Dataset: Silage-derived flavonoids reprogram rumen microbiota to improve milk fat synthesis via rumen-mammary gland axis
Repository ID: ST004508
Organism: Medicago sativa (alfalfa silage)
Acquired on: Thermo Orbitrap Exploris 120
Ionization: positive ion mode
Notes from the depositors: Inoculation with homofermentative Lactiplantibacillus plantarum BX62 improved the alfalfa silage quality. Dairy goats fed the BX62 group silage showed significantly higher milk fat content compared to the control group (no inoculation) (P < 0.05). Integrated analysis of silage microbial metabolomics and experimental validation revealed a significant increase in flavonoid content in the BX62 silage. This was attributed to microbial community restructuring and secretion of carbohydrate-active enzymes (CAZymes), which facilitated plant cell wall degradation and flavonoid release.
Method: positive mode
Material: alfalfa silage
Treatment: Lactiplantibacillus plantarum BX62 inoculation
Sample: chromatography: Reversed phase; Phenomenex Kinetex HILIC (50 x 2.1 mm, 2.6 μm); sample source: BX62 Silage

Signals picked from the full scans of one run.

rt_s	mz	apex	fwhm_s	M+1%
27	364.1858	2.0e6	2	-
27	387.1614	1.9e6	4	-
27	284.1603	1.9e6	3	-
27	314.1234	1.8e6	4	-
27	453.1085	1.6e6	2	-
27	428.0811	1.3e6	2	-
27	194.9454	7.4e6	3	-
27	231.0347	7.2e6	4	-
27	267.1103	7.0e6	3	-
27	231.0711	6.7e6	4	14
27	314.1708	6.5e6	3	12
27	342.1662	5.4e6	4	-
27	201.0242	3.9e6	3	-
27	113.0345	2.4e6	13	-
27	364.1628	2.4e6	4	-
27	367.1973	2.0e6	3	-
27	258.0820	1.9e6	4	-
27	344.1815	1.6e6	3	-
27	330.2022	1.5e6	3	-
27	362.1663	1.5e6	4	-
27	289.0338	1.4e6	5	-
27	256.0665	1.4e6	4	-
27	254.0423	1.3e6	13	-
28	231.1701	8.5e6	4	15
28	182.0297	6.6e6	9	-
28	314.0636	3.9e6	3	-
28	325.0796	2.9e6	2	-
28	170.0809	2.6e6	6	-
28	201.0605	2.3e6	9	-
28	349.0983	2.1e6	2	-
28	74.0600	2.0e6	13	-
28	343.2067	1.9e6	4	-
28	380.1575	1.4e6	4	-
28	200.0403	1.4e6	9	-
28	287.1239	1.3e6	3	-
28	291.0491	2.0e6	5	-
28	121.0704	2.0e6	6	-
28	362.1113	1.7e6	4	-
28	216.1360	1.3e6	3	-
29	102.0548	5.4e6	12	-
29	459.0899	4.7e6	3	22
29	119.0393	1.7e6	5	-
29	226.1547	1.3e6	12	-
29	93.0696	1.3e6	7	-
29	118.5656	2.5e6	4	-
29	127.0283	2.4e6	9	-
29	110.0712	1.6e6	11	-
29	189.1346	1.4e6	13	-
29	115.0465	5.4e6	6	-
29	121.0668	5.0e6	6	-
29	116.0744	2.9e6	5	-
29	195.0612	2.4e6	7	-
29	98.0342	2.3e6	8	-
29	71.0291	2.1e6	6	-
29	206.0844	1.6e6	6	-
29	244.0404	1.3e6	4	-
29	302.0912	1.2e6	3	-
30	164.0739	9.1e6	11	-
30	98.0524	3.3e6	5	-
30	74.0334	2.9e6	6	-
30	350.1482	1.9e6	6	-
30	233.0783	1.8e6	3	-
30	307.1684	1.8e6	4	-
30	74.5305	5.7e6	7	-
30	466.2224	5.6e6	3	23
30	196.0369	5.4e6	5	-
30	82.0136	4.4e6	7	-
30	126.5545	4.2e6	5	-
30	450.2452	3.5e6	3	40
30	123.0402	3.1e6	6	-
30	173.0656	3.1e6	7	-
30	83.5357	2.7e6	8	-
30	83.0373	2.2e6	7	-
30	85.0177	2.0e6	8	-
30	154.0347	1.5e6	6	-
30	200.0915	1.5e6	3	-
30	450.1916	1.4e6	3	-
30	278.0892	1.4e6	5	-
30	94.0449	5.9e6	5	-
30	106.0412	5.4e6	7	-
30	437.1771	3.3e6	4	32
30	102.0337	3.2e6	8	-
30	137.0588	2.8e6	5	-
30	175.1438	2.0e6	15	-
30	319.1501	1.6e6	3	-
30	98.0255	1.6e6	8	-
30	107.0308	1.4e6	7	-
30	132.0388	1.3e6	5	-
31	500.2070	9.7e6	4	27
31	123.0334	6.4e6	4	-
31	184.0816	5.4e6	8	-
31	484.2295	5.2e6	4	39
31	74.0321	5.0e6	8	-
31	158.0810	4.9e6	7	-
31	241.9979	4.0e6	5	-
31	293.0544	3.2e6	8	-
31	295.1651	2.6e6	4	-
31	167.0835	2.4e6	2	-
31	94.5332	2.3e6	7	-
31	485.1796	1.7e6	5	-
31	336.0745	1.7e6	3	-
31	168.0673	1.6e6	3	-
31	91.0273	1.6e6	7	-
31	350.1833	1.5e6	13	-
31	335.1276	9.5e6	4	21
31	189.0432	6.2e6	7	-
31	165.0508	5.6e6	8	-
31	306.0823	4.4e6	5	-
31	170.0123	4.2e6	7	-
31	211.0388	2.5e6	7	-
31	484.1766	1.6e6	4	-
31	214.0386	1.5e6	7	-
31	379.1712	1.3e6	3	-
31	443.6627	1.3e6	3	-
31	72.0090	1.2e6	6	-
31	158.0466	7.7e6	8	-
31	97.9912	7.6e6	7	-
31	166.0754	6.8e6	4	-
31	518.2139	5.5e6	4	43
31	453.1545	5.0e6	5	-
31	166.0734	3.5e6	3	-
31	175.0275	3.4e6	7	-
31	219.0534	2.2e6	12	-
31	167.0519	2.1e6	7	-
31	354.0862	2.1e6	6	-
31	188.0228	1.4e6	7	-
31	139.0177	1.4e6	7	-
31	319.0966	1.3e6	4	-
31	83.0387	1.3e6	5	-
32	166.0998	2.6e6	3	-
32	342.1184	2.2e6	5	-
32	516.1389	1.5e6	5	-
32	457.1717	1.4e6	4	-
32	79.0178	8.3e6	7	-
32	487.1390	6.4e6	4	38
32	82.0221	6.3e6	7	-
32	247.0488	5.0e6	9	-
32	471.1617	3.5e6	5	34
32	111.0152	3.4e6	5	-
32	167.0824	2.7e6	6	-
32	519.1651	2.2e6	4	-
32	88.1119	2.1e6	5	-
32	331.1648	2.0e6	4	-
32	217.0383	1.7e6	6	-
32	174.9912	1.4e6	10	-
32	146.5387	1.3e6	8	-
32	166.0931	8.8e6	4	-
32	156.9806	4.2e6	6	-
32	138.0550	3.9e6	6	-
32	91.0358	2.3e6	7	-
32	83.5169	2.3e6	7	-
32	469.0865	1.6e6	4	-
33	85.5279	2.4e6	7	-
33	336.0861	2.2e6	9	-
33	198.0072	8.9e6	10	8
33	98.9752	7.5e6	7	-
33	99.5071	3.2e6	5	-
33	108.5124	3.0e6	6	-
33	70.5142	2.3e6	8	-
33	90.0280	1.5e6	7	-
34	200.0230	2.5e6	7	-
34	132.0965	2.5e6	3	-
34	337.0697	1.3e6	6	-
34	181.0282	2.6e6	6	-
34	307.0334	2.5e6	6	-
34	115.5202	1.9e6	9	-
34	179.1280	1.4e6	7	-
34	120.0205	4.5e6	5	-
34	258.0735	4.1e6	6	17
34	135.0838	2.9e6	9	-
34	291.0566	1.4e6	10	-
35	89.5065	3.5e6	7	-
35	158.9965	2.2e6	6	-
35	158.0124	1.2e6	16	-
35	150.0495	1.2e6	3	-
35	134.0446	5.4e6	7	-
35	76.0392	1.8e6	11	-
35	213.9795	1.6e6	4	-
35	127.0501	5.5e6	3	-
35	85.0759	1.6e6	2	-
35	148.0601	1.6e6	11	-
35	124.5256	1.3e6	6	-
36	289.1392	4.7e6	4	-
36	519.1644	2.2e6	3	-
36	502.1492	1.7e6	3	-
36	226.0238	1.5e6	10	-
36	248.0765	7.0e6	3	-
36	300.1549	6.7e6	2	-
36	314.1232	5.2e6	2	-
36	167.0829	3.7e6	4	-
36	443.6626	3.5e6	2	73
36	451.6510	3.3e6	2	-
36	280.0263	3.3e6	4	-
36	245.0591	2.1e6	3	-
36	346.1967	1.9e6	4	-
36	121.0780	1.4e6	2	-
36	357.2496	1.3e6	14	-
37	206.0844	8.8e6	2	-
37	583.2436	8.6e6	2	37
37	550.1631	8.5e6	2	33
37	317.1340	8.3e6	2	-
37	167.0839	8.0e6	2	-
37	342.1657	7.6e6	3	15
37	203.0813	7.3e6	4	14
37	441.2342	6.9e6	1	-
37	699.2697	6.8e6	2	38
37	429.2705	6.4e6	1	-
37	265.0580	6.1e6	2	-
37	342.1403	6.1e6	2	-
37	107.0489	6.1e6	3	-
37	459.0896	6.0e6	2	-
37	146.1173	5.8e6	3	-
37	328.1388	5.2e6	3	-
37	267.1102	5.2e6	3	-
37	217.1542	4.8e6	3	-
37	227.1024	4.7e6	3	-
37	360.2013	4.4e6	2	-
37	367.1971	4.3e6	2	-
37	685.2809	4.2e6	2	35
37	443.2863	4.2e6	2	-
37	567.2664	4.2e6	2	51
37	307.1683	4.0e6	2	-
37	421.1338	3.9e6	2	-
37	418.1644	3.8e6	2	-
37	249.0850	3.7e6	2	-
37	238.1109	3.3e6	2	-
37	202.1437	3.2e6	2	-
37	95.0489	3.1e6	3	-
37	185.0595	3.0e6	2	-
37	216.1359	3.0e6	2	-
37	353.1342	3.0e6	3	-
37	683.2922	2.9e6	2	60
37	385.0840	2.9e6	3	29
37	288.1914	2.8e6	3	-
37	413.1554	2.5e6	3	-
37	489.2340	2.5e6	2	-
37	180.0877	2.5e6	3	-
37	330.2022	2.5e6	2	-
37	272.1599	2.5e6	3	-
37	244.0399	2.4e6	2	-
37	91.0541	2.4e6	3	-
37	515.2183	2.3e6	1	-
37	300.1913	2.3e6	3	-
37	455.2500	2.2e6	2	-
37	289.0918	2.2e6	2	-
37	441.1867	2.2e6	2	-
37	209.0919	2.2e6	3	-
37	79.0540	2.2e6	3	-
37	595.2072	2.0e6	1	-
37	322.1499	2.0e6	3	-
37	347.1808	2.0e6	2	-
37	344.1816	1.9e6	3	-
37	77.0386	1.8e6	3	-
37	228.0666	1.8e6	2	-
37	358.1968	1.7e6	3	-
37	538.1841	1.7e6	2	-
37	234.0983	1.7e6	3	-
37	332.2176	1.7e6	3	-
37	308.1003	1.7e6	2	-
37	398.1410	1.6e6	2	-
37	490.2379	1.6e6	1	-
37	325.0791	1.5e6	2	-
37	355.0897	1.5e6	2	-
37	222.0434	1.5e6	3	-
37	556.1721	1.5e6	3	-
37	597.2589	1.5e6	2	-
37	380.1577	1.4e6	3	-
37	361.1074	1.4e6	1	-
37	397.2077	1.4e6	2	-
37	259.1285	1.3e6	2	-
37	563.1908	1.3e6	3	-
37	276.0661	1.3e6	1	-
37	327.1659	1.3e6	2	-
37	364.1631	1.3e6	3	-
37	242.1862	1.3e6	2	-
37	362.1115	1.3e6	3	-
37	316.1864	1.2e6	4	-
37	259.0682	1.2e6	2	-
37	295.1650	6.3e6	3	19
37	284.1602	3.9e6	2	-
37	443.1156	3.8e6	2	-
37	357.2129	3.3e6	16	-
37	323.1602	3.3e6	2	-
37	230.0816	2.6e6	2	-
37	282.1335	2.4e6	3	-
37	178.1221	2.4e6	3	-
37	287.1236	2.2e6	3	-
37	314.2075	2.1e6	3	-
37	210.1125	2.0e6	3	-
37	196.0368	2.0e6	2	-
37	275.0429	1.9e6	3	-
37	210.0501	1.8e6	4	-
37	233.0784	1.8e6	3	-
37	381.2131	1.5e6	2	-
37	246.1811	1.5e6	34	-
37	336.0741	1.3e6	2	-
37	284.1489	1.3e6	2	-
38	376.1863	2.7e6	4	-
38	219.0761	1.9e6	3	-
38	320.1102	1.6e6	2	-
38	246.0558	1.4e6	2	-
38	223.1074	2.2e6	4	-
38	200.0914	2.1e6	3	-
38	180.0629	1.4e6	4	-
38	191.0732	1.3e6	3	-
38	394.1976	3.8e6	3	26
38	175.0861	1.9e6	6	-
39	267.1336	3.9e6	4	17
39	100.0755	3.4e6	3	-
39	251.1009	2.5e6	4	-
39	216.1230	2.1e6	6	-
39	302.2069	2.0e6	7	-
39	363.2138	1.3e6	6	-
39	229.1182	5.2e6	3	-
39	286.1760	4.9e6	9	-
39	279.1338	2.2e6	4	-
39	457.1716	2.2e6	5	24
39	138.0551	1.4e6	6	-
39	342.1183	6.9e6	3	18
39	189.0069	3.1e6	10	-
39	158.0465	3.1e6	6	16
39	388.1959	2.7e6	3	-
39	135.0839	2.6e6	16	-
39	187.0365	1.4e6	7	-
40	184.0817	5.8e6	10	8
40	97.9912	4.9e6	14	-
40	159.0327	4.3e6	40	-
40	223.1175	3.0e6	3	-
40	277.1046	5.3e6	4	13
40	332.1813	1.5e6	8	-
40	203.1128	2.1e6	14	-
41	200.0592	2.4e6	17	-
41	91.0358	1.8e6	13	-
41	216.0863	1.6e6	5	-
41	81.0334	3.7e6	24	-
41	304.1503	3.3e6	5	14
41	143.0552	1.2e6	10	-
42	134.0447	5.3e6	13	-
42	242.0998	4.7e6	4	-
42	217.0683	3.7e6	93	-
42	150.0494	1.5e6	3	-
42	179.1283	1.3e6	18	-
42	263.1389	6.3e6	7	-
42	293.1132	1.7e6	4	21
42	201.0607	3.2e6	4	-
42	281.0991	1.7e6	4	-
42	275.0438	1.2e6	5	-
43	217.0383	6.0e6	4	8
43	120.0387	1.9e6	5	-
43	247.0489	1.5e6	8	-
43	103.1228	8.9e6	23	-
43	108.5307	2.7e6	4	-
43	99.5254	2.0e6	4	-
44	171.0626	3.7e6	9	-
44	131.0702	2.9e6	9	-
44	265.1546	1.9e6	10	17
44	101.0596	1.8e6	9	-
44	115.5203	2.6e6	6	-
45	115.0389	3.6e6	6	-
45	155.0314	2.2e6	5	-
45	106.5150	1.9e6	5	-
45	212.0230	1.5e6	6	-
45	456.2130	1.5e6	7	28
45	281.1134	1.3e6	6	-
45	170.9963	1.3e6	5	-
45	356.1340	1.6e6	13	20
45	227.9954	1.5e6	5	-
46	199.0576	3.3e6	7	-
46	159.0651	3.0e6	7	-
46	192.0691	2.3e6	4	-
46	214.0507	1.8e6	4	-
46	127.0284	1.6e6	6	-
46	160.0967	1.8e6	5	-
46	381.1292	1.7e6	6	25
47	131.5229	1.4e6	5	-
47	250.0744	1.4e6	4	-
48	261.1308	7.4e6	5	10
48	245.1858	3.0e6	11	-
48	376.1866	9.3e6	9	21
48	239.1488	3.6e6	6	11
48	218.1021	9.0e6	4	9
48	200.0917	2.4e6	4	-
48	256.0581	2.1e6	4	18
48	249.9795	1.5e6	4	-
49	240.0841	8.2e6	4	9
49	80.0494	7.8e6	18	-
49	81.0697	2.1e6	11	-
49	307.0925	1.8e6	5	-
49	149.0414	1.3e6	4	-
49	405.1865	3.0e6	8	-
49	89.1071	1.8e6	40	-
49	422.1919	4.8e6	5	22
49	433.2083	1.2e6	4	-
50	112.0868	4.8e6	17	-
50	215.0588	1.3e6	9	-
51	261.1441	4.6e6	7	-
51	139.0727	2.3e6	8	-
51	187.1441	2.7e6	42	-
51	486.1868	1.4e6	4	33
51	188.0878	1.9e6	3	-
